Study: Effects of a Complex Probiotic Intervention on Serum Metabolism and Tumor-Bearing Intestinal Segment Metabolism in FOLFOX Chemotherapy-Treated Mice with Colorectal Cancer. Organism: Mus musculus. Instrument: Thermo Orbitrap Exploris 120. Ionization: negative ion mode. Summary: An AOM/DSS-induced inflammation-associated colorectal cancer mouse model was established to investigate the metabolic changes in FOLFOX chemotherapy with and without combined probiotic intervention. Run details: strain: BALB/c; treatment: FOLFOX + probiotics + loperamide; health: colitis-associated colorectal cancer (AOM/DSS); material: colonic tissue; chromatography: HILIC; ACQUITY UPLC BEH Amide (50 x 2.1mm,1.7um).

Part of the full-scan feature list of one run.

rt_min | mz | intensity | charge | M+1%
1.06 | 310.057 | 1.5e5 | - | -
1.06 | 210.999 | 1.5e5 | - | -
1.06 | 848.581 | 1.5e5 | - | -
1.06 | 150.886 | 1.4e5 | - | -
1.06 | 211.108 | 1.4e5 | - | -
1.06 | 356.074 | 1.3e5 | - | -
1.06 | 242.014 | 1.3e5 | - | -
1.06 | 230.023 | 1.3e5 | - | -
1.06 | 123.902 | 1.3e5 | - | -
1.07 | 413.244 | 1.4e6 | 1 | 28
1.07 | 419.219 | 1.1e6 | 1 | 25
1.07 | 367.224 | 1.0e6 | 1 | 19
1.07 | 821.564 | 6.7e5 | - | -
1.07 | 329.189 | 5.4e5 | - | -
1.07 | 236.092 | 3.5e5 | - | -
1.07 | 182.929 | 3.4e5 | - | -
1.07 | 723.514 | 3.2e5 | - | -
1.07 | 96.969 | 2.2e5 | - | -
1.07 | 314.063 | 2.1e5 | - | -
1.07 | 823.568 | 2.0e5 | 1 | 76
1.07 | 407.200 | 1.9e5 | - | -
1.07 | 406.207 | 1.9e5 | - | -
1.07 | 152.883 | 1.8e5 | - | -
1.07 | 411.087 | 1.7e5 | - | -
1.07 | 770.529 | 1.5e5 | - | -
1.07 | 171.888 | 1.3e5 | - | -
1.07 | 261.054 | 1.3e5 | - | -
1.08 | 794.544 | 1.3e6 | 1 | 51
1.08 | 369.059 | 1.1e6 | 1 | 12
1.08 | 737.534 | 5.7e5 | 1 | 38
1.08 | 768.527 | 2.7e5 | - | -
1.08 | 303.081 | 2.6e5 | - | -
1.08 | 144.869 | 1.9e5 | - | -
1.08 | 364.044 | 1.9e5 | - | -
1.08 | 774.540 | 1.8e5 | - | -
1.08 | 772.526 | 1.8e5 | - | -
1.08 | 130.957 | 1.3e5 | - | -
1.09 | 328.077 | 2.2e5 | - | -
1.09 | 465.098 | 1.4e5 | - | -
1.10 | 281.014 | 5.6e5 | - | -
1.10 | 281.018 | 3.6e5 | - | -
1.10 | 523.107 | 2.8e5 | - | -
1.10 | 248.978 | 1.3e5 | - | -
1.10 | 153.030 | 1.3e5 | - | -
1.11 | 200.056 | 1.3e6 | 1 | 11
1.11 | 152.035 | 3.2e5 | - | -
1.11 | 785.000 | 2.8e5 | - | -
1.11 | 838.504 | 2.6e5 | - | -
1.11 | 281.061 | 2.0e5 | - | -
1.11 | 875.335 | 1.9e5 | - | -
1.11 | 623.994 | 1.9e5 | - | -
1.12 | 944.009 | 4.6e5 | 1 | 89
1.12 | 979.345 | 3.4e5 | 1 | 39
1.12 | 1049.017 | 3.3e5 | - | -
1.12 | 871.340 | 2.5e5 | - | -
1.12 | 929.006 | 2.0e5 | - | -
1.12 | 328.482 | 2.0e5 | - | -
1.12 | 499.654 | 2.0e5 | - | -
1.12 | 462.987 | 1.9e5 | - | -
1.12 | 409.984 | 1.7e5 | - | -
1.12 | 208.995 | 1.7e5 | - | -
1.12 | 642.327 | 1.6e5 | - | -
1.12 | 330.479 | 1.6e5 | - | -
1.12 | 998.012 | 1.5e5 | - | -
1.12 | 979.677 | 1.3e5 | - | -
1.13 | 836.006 | 7.5e5 | 1 | 67
1.13 | 142.972 | 7.3e5 | - | -
1.13 | 836.671 | 6.0e5 | 3 | 83
1.13 | 695.329 | 5.1e5 | - | -
1.13 | 694.664 | 4.7e5 | - | -
1.13 | 693.333 | 3.3e5 | - | -
1.13 | 498.988 | 2.5e5 | - | -
1.13 | 329.481 | 2.5e5 | - | -
1.13 | 89.969 | 2.5e5 | - | -
1.13 | 942.011 | 2.4e5 | - | -
1.13 | 515.990 | 2.3e5 | - | -
1.13 | 925.676 | 2.0e5 | - | -
1.13 | 500.321 | 1.7e5 | - | -
1.13 | 517.988 | 1.7e5 | - | -
1.13 | 841.998 | 1.7e5 | - | -
1.13 | 356.981 | 1.6e5 | - | -
1.13 | 1013.349 | 1.5e5 | - | -
1.13 | 765.336 | 1.5e5 | - | -
1.13 | 1160.018 | 1.5e5 | - | -
1.15 | 838.003 | 1.1e6 | 1 | 42
1.15 | 70.946 | 7.5e5 | - | -
1.15 | 140.975 | 7.4e5 | - | -
1.15 | 195.975 | 6.9e5 | - | -
1.15 | 72.943 | 5.8e5 | - | -
1.15 | 1050.015 | 5.6e5 | 1 | 80
1.15 | 87.972 | 4.9e5 | - | -
1.15 | 193.978 | 4.8e5 | - | -
1.15 | 1052.679 | 3.9e5 | 3 | 104
1.15 | 943.010 | 3.5e5 | 2 | 74
1.15 | 872.672 | 3.0e5 | - | -
1.15 | 696.663 | 2.9e5 | - | -
1.15 | 783.003 | 2.8e5 | - | -
1.15 | 144.969 | 2.7e5 | - | -
1.15 | 873.341 | 2.5e5 | - | -
1.15 | 874.006 | 2.3e5 | - | -
1.15 | 498.323 | 2.3e5 | - | -
1.15 | 802.001 | 2.2e5 | - | -
1.15 | 97.965 | 2.1e5 | - | -
1.15 | 640.995 | 2.1e5 | - | -
1.15 | 834.010 | 2.1e5 | - | -
1.15 | 784.334 | 1.9e5 | - | -
1.15 | 1048.020 | 1.9e5 | - | -
1.15 | 692.002 | 1.8e5 | - | -
1.15 | 497.657 | 1.7e5 | - | -
1.15 | 982.675 | 1.6e5 | - | -
1.15 | 1032.348 | 1.6e5 | - | -
1.15 | 801.337 | 1.6e5 | - | -
1.15 | 354.984 | 1.6e5 | - | -
1.15 | 551.992 | 1.6e5 | - | -
1.15 | 1017.011 | 1.4e5 | - | -
1.15 | 1050.519 | 1.3e5 | - | -
1.15 | 123.949 | 1.3e5 | - | -
1.15 | 463.986 | 1.3e5 | - | -
1.16 | 1052.011 | 7.2e5 | 1 | 56
1.16 | 946.006 | 5.2e5 | 1 | 45
1.16 | 980.011 | 4.8e5 | - | -
1.16 | 695.995 | 4.6e5 | - | -
1.16 | 838.668 | 4.4e5 | 3 | 104
1.16 | 1051.347 | 4.2e5 | 1 | 50
1.16 | 197.972 | 3.3e5 | - | -
1.16 | 692.667 | 2.9e5 | - | -
1.16 | 982.007 | 2.9e5 | - | -
1.16 | 1049.350 | 2.8e5 | - | -
1.16 | 837.504 | 2.5e5 | - | -
1.16 | 1018.011 | 2.4e5 | - | -
1.16 | 731.997 | 2.4e5 | - | -
1.16 | 1034.346 | 2.3e5 | - | -
1.16 | 657.997 | 2.1e5 | - | -
1.16 | 840.667 | 2.1e5 | 3 | 93
1.16 | 783.669 | 2.0e5 | - | -
1.16 | 1078.517 | 2.0e5 | - | -
1.16 | 355.983 | 1.8e5 | - | -
1.16 | 1048.687 | 1.8e5 | - | -
1.16 | 1033.016 | 1.8e5 | - | -
1.16 | 785.667 | 1.6e5 | - | -
1.16 | 464.985 | 1.6e5 | - | -
1.16 | 1018.678 | 1.5e5 | - | -
1.16 | 125.946 | 1.4e5 | - | -
1.16 | 947.507 | 1.4e5 | 2 | 121
1.16 | 730.999 | 1.4e5 | - | -
1.16 | 766.003 | 1.3e5 | - | -
1.17 | 693.998 | 3.9e5 | - | -
1.17 | 1050.681 | 3.8e5 | - | -
1.17 | 944.509 | 3.4e5 | - | -
1.17 | 836.505 | 3.1e5 | 2 | 161
1.17 | 1014.680 | 2.3e5 | - | -
1.17 | 697.327 | 2.3e5 | - | -
1.17 | 153.868 | 2.2e5 | - | -
1.17 | 834.675 | 1.8e5 | 3 | 162
1.17 | 1031.683 | 1.3e5 | - | -
1.18 | 1016.677 | 2.9e5 | - | -
1.18 | 926.342 | 1.8e5 | - | -
1.18 | 925.011 | 1.7e5 | - | -
1.18 | 1012.687 | 1.5e5 | - | -
1.19 | 110.024 | 3.7e5 | - | -
1.19 | 281.008 | 3.2e5 | - | -
1.19 | 123.979 | 3.1e5 | - | -
1.19 | 279.159 | 2.8e5 | - | -
1.19 | 339.050 | 1.5e5 | - | -
1.20 | 410.086 | 1.6e6 | 1 | 19
1.20 | 135.036 | 1.4e6 | - | -
1.20 | 223.996 | 1.3e6 | - | -
1.20 | 124.971 | 4.9e5 | - | -
1.20 | 135.019 | 4.3e5 | - | -
1.20 | 83.013 | 3.8e5 | - | -
1.20 | 228.027 | 3.2e5 | - | -
1.20 | 243.027 | 3.2e5 | - | -
1.20 | 379.099 | 3.2e5 | - | -
1.20 | 172.024 | 3.1e5 | - | -
1.20 | 425.245 | 2.7e5 | - | -
1.20 | 229.008 | 2.2e5 | - | -
1.20 | 230.023 | 2.0e5 | - | -
1.20 | 124.988 | 1.8e5 | - | -
1.20 | 183.006 | 1.6e5 | - | -
1.20 | 192.022 | 1.6e5 | - | -
1.20 | 945.758 | 1.4e5 | - | -
1.20 | 942.679 | 1.3e5 | - | -
1.20 | 306.892 | 1.3e5 | - | -
1.20 | 96.969 | 1.3e5 | - | -
1.21 | 527.322 | 1.3e6 | 1 | 34
1.21 | 205.028 | 9.6e5 | - | -
1.21 | 329.232 | 6.4e5 | 1 | 20
1.21 | 279.011 | 6.3e5 | - | -
1.21 | 174.001 | 3.3e5 | - | -
1.21 | 270.074 | 3.3e5 | - | -
1.21 | 130.889 | 3.0e5 | - | -
1.21 | 215.032 | 2.3e5 | - | -
1.21 | 211.000 | 2.3e5 | - | -
1.21 | 1033.681 | 2.2e5 | - | -
1.21 | 295.069 | 2.0e5 | - | -
1.21 | 342.076 | 1.8e5 | - | -
1.21 | 1105.518 | 1.7e5 | - | -
1.21 | 130.022 | 1.6e5 | - | -
1.21 | 164.035 | 1.6e5 | - | -
1.22 | 92.025 | 1.4e6 | - | -
1.22 | 259.021 | 8.0e5 | - | -
1.22 | 980.676 | 4.3e5 | - | -
1.22 | 208.001 | 3.6e5 | - | -
1.22 | 370.230 | 3.0e5 | - | -
1.22 | 365.208 | 2.9e5 | - | -
1.22 | 201.034 | 2.9e5 | - | -
1.22 | 228.977 | 2.3e5 | - | -
1.22 | 1018.680 | 2.2e5 | - | -
1.22 | 1104.022 | 1.9e5 | - | -
1.22 | 244.022 | 1.9e5 | - | -
1.22 | 193.024 | 1.8e5 | - | -
1.22 | 927.010 | 1.7e5 | - | -
1.22 | 167.034 | 1.6e5 | - | -
1.22 | 172.995 | 1.5e5 | - | -
1.23 | 181.000 | 1.5e6 | - | -
1.23 | 405.203 | 1.1e6 | 1 | 26
1.23 | 172.004 | 9.6e5 | - | -
1.23 | 293.175 | 9.3e5 | - | -
1.23 | 389.208 | 9.0e5 | 1 | 25
1.23 | 103.003 | 8.0e5 | - | -
1.23 | 229.011 | 6.9e5 | - | -
1.23 | 353.232 | 6.1e5 | - | -
1.23 | 479.276 | 4.6e5 | - | -
1.23 | 226.983 | 4.4e5 | - | -
1.23 | 261.018 | 3.2e5 | - | -
1.23 | 211.108 | 3.0e5 | - | -
1.23 | 203.128 | 2.9e5 | - | -
1.23 | 1015.346 | 2.7e5 | - | -
1.23 | 1014.016 | 2.7e5 | - | -
1.23 | 208.972 | 2.6e5 | - | -
1.23 | 387.192 | 2.3e5 | - | -
1.23 | 303.011 | 1.8e5 | - | -
1.23 | 176.034 | 1.6e5 | - | -
1.23 | 200.998 | 1.3e5 | - | -
1.23 | 220.970 | 1.3e5 | - | -
1.23 | 327.216 | 1.2e5 | - | -
1.24 | 261.006 | 9.5e5 | - | -
1.24 | 225.993 | 4.7e5 | - | -
1.24 | 245.006 | 2.6e5 | - | -
1.24 | 198.017 | 2.5e5 | - | -
1.24 | 273.075 | 2.5e5 | - | -
1.24 | 128.892 | 2.4e5 | - | -
1.24 | 946.506 | 2.3e5 | - | -
1.24 | 309.085 | 2.3e5 | - | -
1.24 | 228.980 | 1.9e5 | - | -
1.24 | 205.035 | 1.9e5 | - | -
1.24 | 266.043 | 1.8e5 | - | -
1.24 | 197.021 | 1.7e5 | - | -
1.24 | 236.104 | 1.6e5 | - | -
1.24 | 217.035 | 1.5e5 | - | -
1.24 | 315.208 | 1.5e5 | - | -
1.24 | 159.041 | 1.5e5 | - | -
1.24 | 328.167 | 1.4e5 | - | -
1.24 | 112.012 | 1.4e5 | - | -
1.26 | 199.037 | 7.3e5 | - | -
1.26 | 329.151 | 3.1e5 | - | -
1.26 | 978.013 | 2.4e5 | - | -
1.26 | 697.326 | 1.9e5 | - | -
1.27 | 167.016 | 3.9e5 | - | -
1.27 | 199.001 | 3.2e5 | - | -
1.27 | 223.976 | 2.5e5 | - | -
1.27 | 294.178 | 2.1e5 | - | -
1.27 | 1054.677 | 2.0e5 | - | -
1.27 | 1017.344 | 2.0e5 | - | -
1.27 | 1078.019 | 1.8e5 | - | -
1.27 | 354.235 | 1.7e5 | - | -
1.28 | 407.200 | 3.6e5 | - | -
1.28 | 197.092 | 2.9e5 | - | -
1.28 | 106.980 | 2.8e5 | - | -
1.28 | 248.092 | 1.9e5 | - | -
1.28 | 1018.011 | 1.9e5 | - | -
1.28 | 1035.679 | 1.7e5 | - | -
1.29 | 225.006 | 1.5e6 | - | -
1.29 | 321.094 | 1.3e6 | - | -
1.29 | 369.227 | 1.3e6 | - | -
1.29 | 236.092 | 1.1e6 | - | -
1.29 | 221.029 | 1.0e6 | - | -
1.29 | 129.996 | 8.4e5 | - | -
1.29 | 204.069 | 6.0e5 | - | -
1.29 | 131.071 | 5.6e5 | - | -
1.29 | 373.053 | 3.4e5 | - | -
1.29 | 357.070 | 2.8e5 | - | -
1.29 | 343.211 | 2.5e5 | - | -
1.29 | 317.224 | 2.2e5 | - | -
1.29 | 507.289 | 2.0e5 | - | -
1.29 | 155.910 | 2.0e5 | - | -
1.29 | 339.208 | 2.0e5 | - | -
1.29 | 356.074 | 1.9e5 | - | -
1.29 | 164.839 | 1.7e5 | - | -
1.29 | 157.908 | 1.6e5 | - | -
1.29 | 441.240 | 1.5e5 | - | -
1.30 | 255.047 | 1.5e6 | - | -
1.30 | 792.528 | 1.3e6 | 1 | 46
1.30 | 820.559 | 1.3e6 | - | -
1.30 | 295.049 | 1.0e6 | 1 | 16
1.30 | 329.189 | 9.9e5 | 1 | 19
1.30 | 816.529 | 9.5e5 | 1 | 46
1.30 | 844.559 | 8.7e5 | - | -
1.30 | 311.023 | 7.1e5 | - | -
1.30 | 818.541 | 7.0e5 | - | -
1.30 | 822.565 | 5.9e5 | - | -
1.30 | 229.011 | 5.9e5 | - | -
1.30 | 154.036 | 5.3e5 | - | -
1.30 | 112.895 | 5.3e5 | - | -
1.30 | 722.511 | 4.9e5 | - | -
1.30 | 300.073 | 4.8e5 | - | -
1.30 | 340.079 | 4.6e5 | - | -
1.30 | 282.085 | 4.5e5 | - | -
1.30 | 279.070 | 4.3e5 | - | -
1.30 | 161.009 | 4.0e5 | - | -
1.30 | 283.154 | 4.0e5 | - | -
1.30 | 748.526 | 3.7e5 | 1 | 43
1.30 | 182.929 | 3.6e5 | - | -
1.30 | 271.118 | 3.6e5 | - | -
1.30 | 213.007 | 3.6e5 | - | -
1.30 | 225.112 | 3.5e5 | - | -
1.30 | 746.510 | 3.5e5 | 1 | 48
1.30 | 165.837 | 3.3e5 | - | -
1.30 | 163.840 | 3.2e5 | - | -
1.30 | 842.543 | 3.2e5 | - | -
1.30 | 146.866 | 2.8e5 | - | -
1.30 | 840.529 | 2.7e5 | - | -
1.30 | 797.545 | 2.7e5 | - | -
1.30 | 240.019 | 2.5e5 | - | -
1.30 | 257.067 | 2.3e5 | - | -
1.30 | 738.505 | 2.3e5 | - | -
1.30 | 166.061 | 2.1e5 | - | -
1.30 | 375.051 | 2.1e5 | - | -
1.30 | 597.303 | 2.0e5 | - | -
1.30 | 324.038 | 1.9e5 | - | -
1.30 | 267.072 | 1.8e5 | - | -
1.30 | 737.535 | 1.7e5 | - | -
1.30 | 182.996 | 1.6e5 | - | -
1.30 | 209.012 | 1.5e5 | - | -
1.30 | 319.130 | 1.3e5 | - | -
1.31 | 304.895 | 7.8e5 | - | -
1.31 | 367.044 | 7.6e5 | - | -
1.31 | 147.029 | 7.3e5 | - | -
1.31 | 276.028 | 7.0e5 | - | -
1.31 | 302.898 | 6.7e5 | - | -
1.31 | 288.921 | 5.9e5 | - | -
1.31 | 96.922 | 5.9e5 | - | -
1.31 | 329.084 | 5.8e5 | - | -
1.31 | 286.924 | 5.7e5 | - | -
1.31 | 183.015 | 5.5e5 | - | -
1.31 | 266.921 | 5.3e5 | - | -
1.31 | 198.026 | 4.7e5 | - | -
1.31 | 766.541 | 3.2e5 | - | -
1.31 | 497.286 | 3.2e5 | - | -
1.31 | 208.963 | 3.1e5 | - | -
1.31 | 250.948 | 3.1e5 | - | -
1.31 | 282.895 | 2.9e5 | - | -
1.31 | 318.872 | 2.8e5 | - | -
1.31 | 137.891 | 2.6e5 | - | -
1.31 | 96.969 | 2.6e5 | - | -
1.31 | 248.034 | 2.5e5 | - | -
1.31 | 220.008 | 2.0e5 | - | -
1.31 | 413.055 | 2.0e5 | - | -
1.31 | 553.275 | 1.6e5 | - | -
1.31 | 166.860 | 1.4e5 | - | -
1.31 | 347.198 | 1.4e5 | - | -
1.32 | 135.894 | 7.8e5 | - | -
1.32 | 295.111 | 4.2e5 | - | -
1.32 | 432.222 | 2.8e5 | - | -
1.32 | 234.955 | 2.8e5 | - | -
1.32 | 157.050 | 2.4e5 | - | -
1.32 | 168.857 | 2.0e5 | - | -
1.32 | 152.883 | 1.9e5 | - | -
1.32 | 379.099 | 1.9e5 | - | -
1.32 | 82.954 | 1.8e5 | - | -
1.32 | 634.930 | 1.6e5 | - | -
1.32 | 226.026 | 1.4e5 | - | -
1.32 | 374.217 | 1.3e5 | - | -
1.32 | 477.280 | 1.2e5 | - | -
1.33 | 135.970 | 6.9e5 | - | -
1.33 | 114.019 | 5.9e5 | - | -
1.33 | 819.548 | 5.8e5 | - | -
1.33 | 845.563 | 4.7e5 | 1 | 68
1.33 | 268.918 | 3.4e5 | - | -
1.33 | 847.579 | 3.2e5 | 1 | 52
1.33 | 843.548 | 3.1e5 | - | -
1.33 | 326.109 | 2.3e5 | - | -
1.33 | 762.505 | 2.1e5 | 1 | 50
1.33 | 471.240 | 2.1e5 | - | -
1.33 | 556.302 | 2.1e5 | - | -
1.33 | 153.981 | 2.0e5 | - | -
1.33 | 764.520 | 1.7e5 | - | -
1.33 | 251.015 | 1.7e5 | - | -
1.33 | 311.000 | 1.7e5 | - | -
1.33 | 740.522 | 1.6e5 | - | -
1.33 | 400.072 | 1.4e5 | - | -
1.33 | 868.557 | 1.3e5 | - | -
1.34 | 160.040 | 7.6e5 | - | -
1.34 | 821.564 | 7.6e5 | - | -
1.34 | 552.271 | 3.9e5 | - | -
1.34 | 132.900 | 3.4e5 | - | -
1.34 | 98.019 | 2.9e5 | - | -
1.34 | 529.275 | 2.9e5 | - | -
1.34 | 194.056 | 2.3e5 | - | -
1.34 | 222.040 | 2.3e5 | - | -
